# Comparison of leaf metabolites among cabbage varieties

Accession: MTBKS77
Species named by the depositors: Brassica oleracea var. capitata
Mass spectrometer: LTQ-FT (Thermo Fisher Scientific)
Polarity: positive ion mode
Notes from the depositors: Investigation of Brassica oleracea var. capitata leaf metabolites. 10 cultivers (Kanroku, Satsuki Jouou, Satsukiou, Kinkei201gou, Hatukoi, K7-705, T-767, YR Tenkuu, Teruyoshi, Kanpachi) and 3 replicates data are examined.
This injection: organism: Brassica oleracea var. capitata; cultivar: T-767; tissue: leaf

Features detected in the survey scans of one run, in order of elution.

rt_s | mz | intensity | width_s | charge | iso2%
2173 | 540.604 | 1.1e4 | 19 | - | -
2173 | 378.048 | 7.9e3 | 21 | - | -
2177 | 308.000 | 2.3e4 | 34 | - | -
2177 | 309.997 | 2.0e4 | 17 | - | -
2177 | 315.093 | 1.8e4 | 11 | - | -
2177 | 224.185 | 1.4e4 | 21 | - | -
2177 | 611.263 | 1.0e4 | 26 | - | -
2179 | 811.918 | 3.3e4 | 82 | - | -
2179 | 540.938 | 1.8e4 | 17 | - | -
2179 | 611.277 | 1.3e4 | 12 | - | -
2179 | 540.928 | 9.9e3 | 56 | - | -
2181 | 249.206 | 3.4e4 | 41 | - | -
2181 | 235.183 | 2.5e4 | 402 | - | -
2183 | 811.901 | 2.0e4 | 18 | - | -
2183 | 143.118 | 8.5e3 | 23 | - | -
2185 | 1119.641 | 1.1e4 | 18 | - | -
2187 | 280.248 | 1.1e4 | 16 | - | -
2187 | 1101.764 | 1.0e4 | 13 | - | -
2187 | 389.111 | 9.3e3 | 9 | - | -
2188 | 309.997 | 1.5e4 | 9 | - | -
2188 | 327.271 | 1.1e4 | 8 | - | -
2190 | 404.196 | 3.6e4 | 11 | - | -
2190 | 404.212 | 2.2e4 | 10 | - | -
2190 | 766.204 | 1.8e4 | 8 | - | -
2190 | 811.309 | 1.3e4 | 8 | - | -
2192 | 387.170 | 3.3e4 | 11 | - | -
2192 | 432.237 | 2.9e4 | 11 | - | -
2192 | 249.201 | 1.3e4 | 11 | - | -
2192 | 294.263 | 1.2e4 | 8 | - | -
2192 | 1146.749 | 1.2e4 | 12 | - | -
2192 | 762.173 | 1.1e4 | 6 | - | -
2192 | 764.192 | 1.1e4 | 7 | - | -
2193 | 266.228 | 2.8e4 | 24 | - | -
2193 | 271.188 | 1.6e4 | 15 | - | -
2195 | 811.401 | 3.1e4 | 42 | - | -
2195 | 380.039 | 1.8e4 | 17 | - | -
2196 | 541.281 | 4.1e4 | 37 | - | -
2196 | 315.093 | 2.1e4 | 15 | - | -
2200 | 495.114 | 3.6e4 | 18 | - | -
2200 | 266.236 | 1.3e4 | 18 | - | -
